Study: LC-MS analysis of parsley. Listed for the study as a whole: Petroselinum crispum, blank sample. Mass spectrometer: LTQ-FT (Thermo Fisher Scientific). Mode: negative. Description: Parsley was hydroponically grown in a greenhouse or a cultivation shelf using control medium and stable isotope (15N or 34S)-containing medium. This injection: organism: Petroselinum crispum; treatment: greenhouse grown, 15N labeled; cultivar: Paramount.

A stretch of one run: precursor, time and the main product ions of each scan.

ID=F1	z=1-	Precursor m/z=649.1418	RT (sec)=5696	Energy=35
       m/z  Rel. Int.
  447.4358         76
  563.2642         63
  586.1608         94
  587.4927         56
  591.3598         96
  605.1729        999
  613.4744         86
  629.3084         81
  630.5594         67
  631.5026        145

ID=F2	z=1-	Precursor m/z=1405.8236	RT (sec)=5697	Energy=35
       m/z  Rel. Int.
  744.0107         40
  765.9070         38
  843.8191        118
 1074.1028         39
 1078.2117         95
 1093.9893         66
 1176.1755         84
 1193.8300         65
 1365.9935        157
 1385.6484        999

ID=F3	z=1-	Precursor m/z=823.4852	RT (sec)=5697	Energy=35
       m/z  Rel. Int.
  505.3746        209
  578.9900        209
  605.2512        224
  607.0367        344
  698.8992        295
  739.7104        208
  745.7661        220
  779.2378        482
  787.4719        999
  804.0424        278

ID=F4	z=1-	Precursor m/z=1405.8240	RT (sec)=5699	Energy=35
       m/z  Rel. Int.
  643.3298         36
  732.2320         39
  843.9723        115
  944.4027         22
 1073.5232         78
 1076.0481         55
 1193.3087         31
 1365.6538        204
 1385.7137        999
 1386.5406         63

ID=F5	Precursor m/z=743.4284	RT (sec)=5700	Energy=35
       m/z  Rel. Int.
  279.3108         90
  412.3740         39
  413.2872         53
  415.3488         37
  483.3734         70
  507.2706        999
  508.4437         21
  725.0402         46

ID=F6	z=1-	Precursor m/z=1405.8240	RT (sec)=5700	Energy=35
       m/z  Rel. Int.
  743.8878         73
  943.7096         68
 1075.8416        106
 1093.5388         31
 1182.0338         75
 1280.1182         92
 1365.7955         56
 1366.9731         65
 1385.8464        999
 1386.8827        584

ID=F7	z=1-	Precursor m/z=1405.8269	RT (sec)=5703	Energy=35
       m/z  Rel. Int.
  924.3767         47
  944.0355         62
 1073.9891         36
 1193.5159         47
 1366.8978         48
 1385.8986        999
 1386.9160        516

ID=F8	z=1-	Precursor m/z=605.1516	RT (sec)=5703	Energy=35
       m/z  Rel. Int.
  269.0943        794
  270.1359        928
  473.1906        138
  474.2625        440
  545.0958         90
  546.1106        614
  561.5233         71
  564.2392        999
  587.4227        169
  588.3543        172

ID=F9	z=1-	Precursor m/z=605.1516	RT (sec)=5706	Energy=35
       m/z  Rel. Int.
  268.9907        799
  270.0364        999
  473.4212        107
  474.2668        455
  546.1151        678
  561.6890        140
  563.3382        173
  564.2932        999
  587.4326         70
  588.4640         99

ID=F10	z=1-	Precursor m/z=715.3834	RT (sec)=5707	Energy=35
       m/z  Rel. Int.
  211.1714         75
  249.1896         58
  429.2849         82
  447.3298         78
  461.3628         66
  484.9750         22
  679.1890        999
  697.2735         31
  699.6091        134

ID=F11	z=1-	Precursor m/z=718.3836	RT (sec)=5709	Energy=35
       m/z  Rel. Int.
  250.2983         83
  255.2992         80
  311.2463        138
  447.1130         71
  462.1841        187
  674.5417         78
  679.4475        230
  680.2859        999
  699.4059        215
  701.5328        321

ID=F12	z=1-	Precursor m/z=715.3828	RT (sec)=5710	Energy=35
       m/z  Rel. Int.
  211.2509         91
  249.2915         81
  279.2542         32
  429.1866         64
  447.1952        104
  461.3885         84
  485.3199         31
  678.6196        101
  679.2299        999
  699.7269        162

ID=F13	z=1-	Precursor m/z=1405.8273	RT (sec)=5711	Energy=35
       m/z  Rel. Int.
  697.3782        456
 1094.6456        542
 1134.8474        999
 1387.6279        216

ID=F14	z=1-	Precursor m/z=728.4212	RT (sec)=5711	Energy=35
       m/z  Rel. Int.
  249.1759        156
  279.0691        170
  348.0341        139
  496.2676        999
  615.6077        139
  662.7508        136
  680.3422        149
  681.3258        313
  682.2568        491
  710.3981        450

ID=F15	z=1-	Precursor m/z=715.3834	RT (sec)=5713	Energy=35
       m/z  Rel. Int.
  211.2387        156
  249.2011        105
  447.3938        101
  461.4728        190
  462.5125         38
  672.0452         44
  679.1553        502
  680.1897        999
  699.6339        575
  700.6445        168

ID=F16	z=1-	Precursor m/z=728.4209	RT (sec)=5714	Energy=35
       m/z  Rel. Int.
  320.2805        143
  373.1456        123
  476.4971        158
  496.3287        633
  572.5772        155
  643.9531        165
  680.0117        134
  682.3490        999
  709.3972         98
  710.4724        149

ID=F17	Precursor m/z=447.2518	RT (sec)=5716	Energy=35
       m/z  Rel. Int.
  183.1019         27
  211.1914        999
  253.1568        215
  279.3380        675

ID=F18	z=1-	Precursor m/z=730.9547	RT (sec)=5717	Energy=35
       m/z  Rel. Int.
  281.0586        628
  331.1251        756
  478.7709        390
  480.9589        537
  498.0643        401
  684.0609        594
  685.3851        389
  687.0574        550
  712.3715        999
  713.4953        723

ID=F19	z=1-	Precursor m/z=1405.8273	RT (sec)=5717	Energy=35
       m/z  Rel. Int.
 1386.2561        999
 1387.1470        517

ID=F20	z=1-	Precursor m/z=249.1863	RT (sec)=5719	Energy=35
       m/z  Rel. Int.
  205.2386        999
  231.1865        220

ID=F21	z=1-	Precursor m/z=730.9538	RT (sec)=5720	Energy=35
       m/z  Rel. Int.
  218.9487        184
  275.0916        173
  280.9988        999
  381.1016        287
  431.0185        903
  480.7208        318
  530.8547        218
  627.4317        167
  642.2088        174
  684.4153        250

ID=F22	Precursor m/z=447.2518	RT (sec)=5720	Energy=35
       m/z  Rel. Int.
  183.1540         34
  211.2080        999
  253.0471        216
  279.2788        759

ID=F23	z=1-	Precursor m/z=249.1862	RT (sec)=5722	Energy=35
       m/z  Rel. Int.
  205.1579        999
  229.1661         65
  231.2721        281

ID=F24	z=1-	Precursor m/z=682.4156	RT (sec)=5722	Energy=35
       m/z  Rel. Int.
  211.2238        999
  212.1497        593
  249.1710        469
  250.1877        686
  251.2666        295
  431.3106        320
  432.0959        415
  449.2697        395
  663.7750        596
  664.7960        317

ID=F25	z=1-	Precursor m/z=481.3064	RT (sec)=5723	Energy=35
       m/z  Rel. Int.
  283.2823        999
  419.4486         23
  437.3583         57
  463.3348         63

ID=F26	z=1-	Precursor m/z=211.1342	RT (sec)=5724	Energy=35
       m/z  Rel. Int.
  165.1112         24
  167.1499        102
  183.0721        999
  193.1032        291

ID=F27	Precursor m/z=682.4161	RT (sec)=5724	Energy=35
       m/z  Rel. Int.
  211.1210        999
  213.1396        541
  249.1907        811
  250.2475        568
  251.2273        390
  431.2775        694
  448.1780        514
  449.2318        575
  663.7034        601
  664.4531        425

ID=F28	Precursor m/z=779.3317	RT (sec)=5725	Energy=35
       m/z  Rel. Int.
  515.7914         43
  710.3248         78
  717.1352         48
  717.9283         49
  732.6262        127
  733.3450        999
  735.2133        215
  743.4757         53
  761.0128        200
  761.7319        198

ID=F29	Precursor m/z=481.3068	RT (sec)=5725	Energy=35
       m/z  Rel. Int.
  283.2774        999
  419.4726         32
  437.3370         45
  463.4542         44

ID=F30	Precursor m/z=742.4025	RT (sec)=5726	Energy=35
       m/z  Rel. Int.
  344.2628        189
  412.3307        999
  452.7277        178
  474.3033        195
  656.2084        226
  683.6310        168
  697.6879        758
  708.3351        169
  723.4777        227
  724.2070        449

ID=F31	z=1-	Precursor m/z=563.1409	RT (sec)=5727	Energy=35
       m/z  Rel. Int.
  269.1378        999
  311.2147         43
  431.1945        129
  443.1351         23
  519.3394         24
  545.4064         22

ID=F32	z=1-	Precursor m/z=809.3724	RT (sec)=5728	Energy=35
       m/z  Rel. Int.
  563.7935        352
  725.1021        990
  745.0317        786
  749.4294        999
  760.9227        678
  762.2644        352
  763.5732        542
  765.1010        573
  791.0527        801
  791.7704        861

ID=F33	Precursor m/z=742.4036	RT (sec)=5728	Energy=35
       m/z  Rel. Int.
  386.4169        276
  412.1923        999
  461.0354        301
  650.1490        262
  684.9985        406
  697.5204        380
  698.5892        472
  714.3577        256
  723.5289        393
  724.5226        888

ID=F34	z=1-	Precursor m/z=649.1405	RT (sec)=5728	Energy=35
       m/z  Rel. Int.
  434.7875         39
  449.4771         40
  589.5748         57
  603.9195         94
  605.2878        999
  613.4329         49
  629.2025         89
  630.5325        101
  631.5259        207
  633.4599         57

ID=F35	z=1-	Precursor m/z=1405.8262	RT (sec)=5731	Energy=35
       m/z  Rel. Int.
  662.1426         32
  758.2942         25
  913.7162         35
  944.2439         25
 1009.8982         32
 1093.7515         99
 1153.9216         23
 1173.6246         29
 1193.3359         28
 1385.7610        999

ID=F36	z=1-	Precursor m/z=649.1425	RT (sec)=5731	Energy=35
       m/z  Rel. Int.
  394.9815         78
  479.7302         65
  490.4619         45
  569.0181         55
  587.7695         47
  589.5096         91
  603.5806        103
  605.1856        999
  630.6302        137
  631.5786        204

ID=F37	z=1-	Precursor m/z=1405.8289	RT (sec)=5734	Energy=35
       m/z  Rel. Int.
 1091.2839         30
 1093.6904         24
 1159.9753         33
 1175.8113         30
 1273.8887         23
 1369.0670         27
 1385.8054        999

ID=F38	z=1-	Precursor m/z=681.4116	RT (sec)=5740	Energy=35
       m/z  Rel. Int.
  211.1636        859
  212.2335        999
  249.2341        340
  250.2003        593
  430.2160        273
  431.3303        579
  448.3160        327
  487.0689        422
  637.4659        539
  662.6727        509

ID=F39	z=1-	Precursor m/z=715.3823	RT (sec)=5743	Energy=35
       m/z  Rel. Int.
  429.2407         88
  460.7525        193
  461.4741        460
  668.7808        147
  669.4490         93
  670.5461         81
  678.4332        117
  679.2007        695
  697.0712        189
  699.6130        999

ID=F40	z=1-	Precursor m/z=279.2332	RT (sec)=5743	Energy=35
       m/z  Rel. Int.
   95.0441         41
  185.1326        112
  199.1595         50
  219.0829         52
  231.2234         48
  235.0490        168
  243.2426         65
  261.2378        999
  261.9922         28
  262.9960         80

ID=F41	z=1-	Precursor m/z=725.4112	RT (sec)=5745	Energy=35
       m/z  Rel. Int.
  447.2568        204
  506.5958        175
  529.3824        196
  579.7325        301
  662.8627        361
  680.2770        957
  681.1013        999
  691.1935        351
  708.4720        321
  709.5290        523

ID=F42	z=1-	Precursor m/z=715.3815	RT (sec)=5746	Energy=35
       m/z  Rel. Int.
  211.2166         56
  429.4817        101
  461.3581        415
  648.7780         59
  655.4316         68
  660.6355         57
  668.8218         83
  679.2497        522
  696.9249         76
  699.6655        999

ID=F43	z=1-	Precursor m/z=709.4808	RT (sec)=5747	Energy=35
       m/z  Rel. Int.
  279.2777        999
  429.2554         20
  447.2230        114
  448.2593         36
  691.7288         27

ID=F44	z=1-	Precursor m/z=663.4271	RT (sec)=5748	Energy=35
       m/z  Rel. Int.
  439.4890        156
  483.5499        216
  541.3566        337
  559.1530        466
  599.3237        378
  605.5818        522
  617.3581        999
  619.0412        270
  627.2386        255
  645.4916        751

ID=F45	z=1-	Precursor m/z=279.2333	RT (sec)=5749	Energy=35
       m/z  Rel. Int.
  153.1645         39
  195.1169         34
  207.9783         36
  233.2421         41
  235.1032        135
  243.2224        141
  249.1617         57
  259.1801         85
  261.3275        999
  263.2024         33

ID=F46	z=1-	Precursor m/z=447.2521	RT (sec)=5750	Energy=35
       m/z  Rel. Int.
  211.1717         53
  279.2842        999

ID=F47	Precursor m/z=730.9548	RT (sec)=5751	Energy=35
       m/z  Rel. Int.
  269.0744        724
  281.0872        746
  330.9937        833
  430.9973        495
  667.4115        382
  684.4305        999
  686.6800        528
  687.6760        491
  712.3731        989
  713.6142        432

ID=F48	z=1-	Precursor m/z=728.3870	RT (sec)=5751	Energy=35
       m/z  Rel. Int.
  309.2338        242
  342.3920        392
  359.0191        289
  580.7269        296
  644.5933        248
  669.2000        499
  682.6632        256
  692.3847        936
  709.4398        387
  713.6126        999

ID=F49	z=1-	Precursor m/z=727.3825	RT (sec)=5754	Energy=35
       m/z  Rel. Int.
  583.7370        575
  643.2355        613
  664.0960        338
  668.0588        387
  674.1315        288
  682.2612        454
  692.2217        999
  709.3591        570
  710.5435        522
  713.6318        457

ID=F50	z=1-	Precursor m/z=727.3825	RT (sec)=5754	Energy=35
       m/z  Rel. Int.
  661.3482        317
  682.5141        493
  683.4530        633
  685.2042        289
  686.0090        280
  691.2824        999
  693.3965        304
  708.8846        262
  713.5854        258
  714.7612        255

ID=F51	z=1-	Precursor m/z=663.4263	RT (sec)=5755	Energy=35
       m/z  Rel. Int.
  502.1534        243
  542.2476        437
  560.3741        278
  600.2986        279
  603.1539        185
  617.6454        343
  618.4274        999
  620.3908        218
  645.6718        356
  646.7209        277

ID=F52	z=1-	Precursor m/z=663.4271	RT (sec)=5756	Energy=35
       m/z  Rel. Int.
  447.7651        149
  491.3356        177
  542.2780        291
  560.1782        593
  600.3356        299
  605.8231        214
  618.1848        999
  620.4431        349
  645.6044        470
  646.5278        210

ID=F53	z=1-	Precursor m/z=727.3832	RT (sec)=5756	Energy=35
       m/z  Rel. Int.
  249.2150        683
  459.3222        442
  465.3444        600
  468.3024        450
  492.1525        640
  497.5345        622
  642.9710        999
  660.9065        372
  683.2148        635
  711.4136        834

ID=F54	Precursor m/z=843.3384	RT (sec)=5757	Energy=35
       m/z  Rel. Int.
  307.2673        117
  310.1082        157
  351.1537        221
  413.2066        128
  443.0505        335
  473.2863        169
  487.2212        340
  635.1966        270
  667.3074        999
  799.2110        340

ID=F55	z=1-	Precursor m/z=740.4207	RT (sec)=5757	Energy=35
       m/z  Rel. Int.
  328.2510         53
  461.2512         90
  524.4590         43
  652.4024         45
  679.3578         60
  692.1270         94
  693.1946         62
  694.2975        999
  703.8600         89
  721.7449        187

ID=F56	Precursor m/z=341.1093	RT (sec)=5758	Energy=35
       m/z  Rel. Int.
  112.9727        160
  142.9540        160
  179.0081        584
  279.2934        453
  295.1290        151
  297.2895        436
  305.3322        148
  322.2260        183
  323.3353        999
  325.2520        228

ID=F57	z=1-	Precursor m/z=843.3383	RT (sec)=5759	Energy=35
       m/z  Rel. Int.
  292.2350        125
  351.1802        111
  443.3157        290
  473.1532        219
  487.2397        622
  587.0399        112
  635.2779        274
  653.2766        219
  667.1940        999
  799.4666        141

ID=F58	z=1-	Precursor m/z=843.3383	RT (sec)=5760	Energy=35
       m/z  Rel. Int.
  341.2244        276
  487.1019        293
  488.3301        437
  601.4678        202
  635.7830        488
  653.4857        320
  667.2567        842
  668.3194        999
  800.0087        495
  826.1813        414

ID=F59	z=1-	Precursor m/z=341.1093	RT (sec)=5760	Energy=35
       m/z  Rel. Int.
  119.0756        130
  178.9398        456
  183.0306        128
  267.1827        123
  279.3442        480
  283.2051        120
  295.3583        217
  297.2090        479
  323.3400        999
  325.2188        194

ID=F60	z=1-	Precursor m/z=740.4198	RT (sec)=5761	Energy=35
       m/z  Rel. Int.
  281.3330         53
  460.2498         43
  549.6046         45
  631.1011         52
  694.1488        999
  694.8286         57
  696.1546         76
  721.4465        151
  722.2620        116
  722.8843         56

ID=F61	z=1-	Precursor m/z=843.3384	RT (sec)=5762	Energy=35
       m/z  Rel. Int.
  354.2251        311
  443.3325        334
  444.2536        678
  487.1936        253
  488.0844        680
  636.4203        314
  667.6390        999
  668.4070        954
  800.5655        560
  824.8736        440

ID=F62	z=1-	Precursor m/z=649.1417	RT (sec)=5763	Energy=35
       m/z  Rel. Int.
  386.2501         44
  491.6763         43
  561.2784         70
  587.1119         56
  589.5959         79
  594.5252         46
  604.1516         70
  605.2899        999
  630.6241        124
  631.6249        193

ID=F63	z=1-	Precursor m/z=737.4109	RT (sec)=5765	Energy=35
       m/z  Rel. Int.
  223.2681         26
  459.2866         36
  691.1823        999

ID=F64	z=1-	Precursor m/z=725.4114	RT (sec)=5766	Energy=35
       m/z  Rel. Int.
  279.2563         76
  399.2729         81
  419.0933         86
  445.4091         65
  663.4729         90
  665.0118         68
  679.1271        999
  680.8201        115
  706.5652        198
  707.4705        159

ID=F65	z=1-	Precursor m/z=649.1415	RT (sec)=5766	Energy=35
       m/z  Rel. Int.
  497.3087         38
  569.3179         58
  587.7770         85
  589.3358         43
  590.4483         49
  593.0557         49
  605.1438        999
  630.4042        103
  631.4142        109
  632.1030         40

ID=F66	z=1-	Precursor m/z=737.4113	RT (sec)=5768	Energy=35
       m/z  Rel. Int.
  459.2739         39
  691.3002        999
  718.5378         34
  719.5564         20

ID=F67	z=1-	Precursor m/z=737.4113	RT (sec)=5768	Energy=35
       m/z  Rel. Int.
  249.3027         22
  677.5583         32
  691.4643        344
  692.2266        999
  719.5309         73
  720.5981         30

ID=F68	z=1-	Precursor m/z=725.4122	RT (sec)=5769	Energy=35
       m/z  Rel. Int.
  574.0875         75
  647.1367         69
  678.7242        172
  679.3250        999
  680.8117        183
  691.2814         76
  694.8262         77
  705.0517        159
  706.5979        201
  707.3630        162

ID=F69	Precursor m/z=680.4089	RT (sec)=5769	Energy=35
       m/z  Rel. Int.
  211.1941        604
  212.2094        418
  249.3099        611
  429.2542        478
  430.2747        258
  447.3046        280
  448.1609        373
  634.2726        341
  636.3432        613
  661.6037        999

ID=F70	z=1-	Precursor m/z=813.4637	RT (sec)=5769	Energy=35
       m/z  Rel. Int.
  481.2357        286
  535.3960        192
  537.4625        196
  542.7564        195
  559.2552        213
  687.7710        261
  735.4241        377
  781.4044        277
  793.0328        999
  811.4391        168

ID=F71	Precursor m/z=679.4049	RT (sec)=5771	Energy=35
       m/z  Rel. Int.
  211.2200        999
  249.2526        570
  253.2258        128
  277.3201        130
  415.4560        153
  429.2744        340
  447.1350        410
  485.1722        130
  635.0952        559
  661.5214        380

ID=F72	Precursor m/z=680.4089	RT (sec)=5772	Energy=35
       m/z  Rel. Int.
  211.1156        959
  212.2311        698
  249.1035        802
  250.1190        549
  447.3857        530
  448.3311        846
  634.2134        519
  635.5777        493
  636.2663        999
  661.5129        853

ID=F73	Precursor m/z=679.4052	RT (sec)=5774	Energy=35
       m/z  Rel. Int.
  211.1989        999
  249.1310        855
  277.2930        230
  415.3669        227
  429.1665        567
  447.3706        522
  632.7441        164
  635.2051        473
  660.9827        254
  661.6374        257

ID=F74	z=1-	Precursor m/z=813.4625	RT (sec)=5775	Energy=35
       m/z  Rel. Int.
  392.9989        216
  443.1414        145
  537.2927        168
  539.3876        124
  559.3771        119
  561.6448        115
  577.4719        212
  735.2554        267
  777.4819        282
  792.9362        999

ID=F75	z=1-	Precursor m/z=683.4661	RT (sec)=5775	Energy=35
       m/z  Rel. Int.
  277.2618        999
  423.3672        176
  555.7115         68
  608.5299         63
  609.4769         69
  624.3986         79
  639.4117         64
  649.5524         62
  665.1587        231
  666.6159         72

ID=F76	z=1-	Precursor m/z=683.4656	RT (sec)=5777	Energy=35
       m/z  Rel. Int.
  253.1516        268
  277.2834        999
  279.3422        550
  385.2231        154
  423.3941        212
  447.2827        117
  489.3634         95
  609.3000        109
  639.4818        148
  665.3051        410

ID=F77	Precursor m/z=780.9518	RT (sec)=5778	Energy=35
       m/z  Rel. Int.
  366.9739         99
  469.1929        135
  608.4662         94
  631.2043        113
  672.8552        111
  736.4368         93
  737.4494        152
  749.5130        152
  762.4551        999
  763.5823        380

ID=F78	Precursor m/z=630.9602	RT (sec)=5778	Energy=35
       m/z  Rel. Int.
  280.8972        562
  330.9538        253
  380.9955        197
  485.5820        303
  563.2139        999
  584.1660        192
  585.2109        374
  611.0518        272
  612.6943        461
  613.7112        269

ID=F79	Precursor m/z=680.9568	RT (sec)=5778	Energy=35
       m/z  Rel. Int.
  211.0830        999
  212.1565        721
  278.2210        415
  430.2708        527
  448.0082        732
  616.3737        457
  634.3970        875
  636.1977        431
  662.3286        755
  663.4548        469

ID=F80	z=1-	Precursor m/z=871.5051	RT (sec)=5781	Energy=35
       m/z  Rel. Int.
  279.1584        999
  343.2552        194
  379.1034        667
  397.1815        791
  541.5469        178
  591.2628        798
  726.8021        169
  825.1892        262
  837.5587        288
  853.5762        171

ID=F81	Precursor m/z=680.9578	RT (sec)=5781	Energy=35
       m/z  Rel. Int.
  211.1929        832
  212.1023        446
  249.2301        595
  447.1562        565
  448.1818        373
  605.1599        404
  616.1288        695
  636.2222        999
  662.7068        310
  663.3987        436

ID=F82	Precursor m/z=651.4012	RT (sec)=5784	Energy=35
       m/z  Rel. Int.
  215.1444        999
  453.4246        393
  557.2558        255
  591.6042        224
  593.6359        214
  605.2396        449
  607.3224        663
  615.3782        299
  632.8553        165
  633.5153        900

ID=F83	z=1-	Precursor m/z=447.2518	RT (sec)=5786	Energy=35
       m/z  Rel. Int.
  279.2211        999

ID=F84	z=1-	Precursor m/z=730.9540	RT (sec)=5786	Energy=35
       m/z  Rel. Int.
  281.0366        999
  330.9821        476
  425.3763        449
  431.0049        324
  481.1147        417
  642.6912        440
  652.1815        344
  670.2254        344
  684.3788        437
  713.0114        726

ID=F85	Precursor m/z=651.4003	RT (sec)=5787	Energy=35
       m/z  Rel. Int.
  215.2223        808
  255.2515        999
  453.2992        495
  565.2702        102
  591.6274        229
  607.4207        369
  615.4973        107
  631.1774        123
  632.7703        121
  633.6318        302

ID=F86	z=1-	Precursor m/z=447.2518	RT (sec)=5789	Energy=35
       m/z  Rel. Int.
  279.2255        999

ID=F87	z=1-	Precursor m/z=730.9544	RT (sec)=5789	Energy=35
       m/z  Rel. Int.
  280.9586        281
  331.0926        999
  431.1165        274
  468.4365        412
  530.7493        290
  646.2486        599
  662.8828        605
  669.9634        336
  672.4786        260
  712.3517        482

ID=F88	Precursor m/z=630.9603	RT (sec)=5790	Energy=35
       m/z  Rel. Int.
  280.8947        999
  380.9354        774
  431.2054        872
  497.8577        615
  563.2147        959
  571.4731        466
  589.8821        467
  601.8342        699
  612.5439        656
  613.3579        549

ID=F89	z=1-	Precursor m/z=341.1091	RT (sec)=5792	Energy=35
       m/z  Rel. Int.
  142.9239        218
  179.0933        530
  183.0296        187
  256.9914        105
  279.3202        377
  295.2591        241
  296.3365        108
  297.3348        338
  323.3575        999
  325.2323        199

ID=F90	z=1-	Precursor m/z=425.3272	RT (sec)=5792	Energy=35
       m/z  Rel. Int.
  339.2590         39
  345.3291         39
  363.4301        461
  365.2062         54
  367.3183         52
  379.4555        167
  381.4527        292
  389.4543        186
  405.1006         29
  407.3721        999

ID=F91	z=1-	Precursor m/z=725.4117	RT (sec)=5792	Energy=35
       m/z  Rel. Int.
  210.9367        154
  278.2474        123
  472.3529        134
  473.3946        214
  489.2131        146
  606.4767        228
  660.2472        144
  680.1888        999
  706.1805        138
  707.7773        528

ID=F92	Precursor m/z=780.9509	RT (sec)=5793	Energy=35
       m/z  Rel. Int.
  269.0311        176
  280.9376        212
  527.6595        160
  530.4503        161
  549.1412        144
  734.4720        295
  735.5748        144
  736.4874        212
  737.6592        284
  762.6245        999

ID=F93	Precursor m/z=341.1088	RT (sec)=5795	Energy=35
       m/z  Rel. Int.
  113.1498        106
  143.1115        120
  178.9533        511
  183.1422        191
  267.3079        148
  279.2038        607
  297.1992        463
  322.3010        218
  323.2734        999
  325.1666        137

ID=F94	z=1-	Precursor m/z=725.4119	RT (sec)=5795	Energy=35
       m/z  Rel. Int.
  381.8181         67
  472.5616        106
  528.7786        146
  604.6440        121
  651.6868         52
  652.4263        130
  680.2248        999
  690.2562         72
  707.6052        378
  708.4484        255

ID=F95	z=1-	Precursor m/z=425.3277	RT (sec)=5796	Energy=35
       m/z  Rel. Int.
  341.2310         23
  345.3876         35
  367.4240         22
  379.3628        168
  381.3199        211
  389.3643        225
  405.1637         41
  407.4272        999

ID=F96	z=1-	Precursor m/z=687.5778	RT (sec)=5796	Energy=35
       m/z  Rel. Int.
  281.3152         88
  482.3411         77
  485.1720         95
  589.1918         95
  619.4766         99
  625.3301         85
  641.6976        999
  642.9267        197
  669.4514        316
  671.0624         98

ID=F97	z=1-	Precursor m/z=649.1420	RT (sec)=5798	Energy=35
       m/z  Rel. Int.
  563.5475         60
  572.0048         40
  587.4672         92
  589.2759         64
  595.6692         41
  605.1638        999
  607.5161         58
  628.9777         56
  630.4943         91
  631.6881         62

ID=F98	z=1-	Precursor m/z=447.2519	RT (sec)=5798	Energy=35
       m/z  Rel. Int.
  279.2553        275
  280.2857        999
  431.3585         43

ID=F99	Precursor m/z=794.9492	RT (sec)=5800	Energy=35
       m/z  Rel. Int.
  464.2549         38
  537.6757         41
  538.4959         43
  539.3611         51
  710.4339         77
  730.9821        999
  748.3970        369
  750.7251         51
  774.9448         32
  776.7336         58

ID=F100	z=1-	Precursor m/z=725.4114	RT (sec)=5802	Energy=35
       m/z  Rel. Int.
  277.3482        157
  401.2139         24
  483.0640         24
  641.2312         29
  662.8034         23
  667.4733         22
  679.1357        999
  681.1455         65
  693.3993         41
  707.2024        113
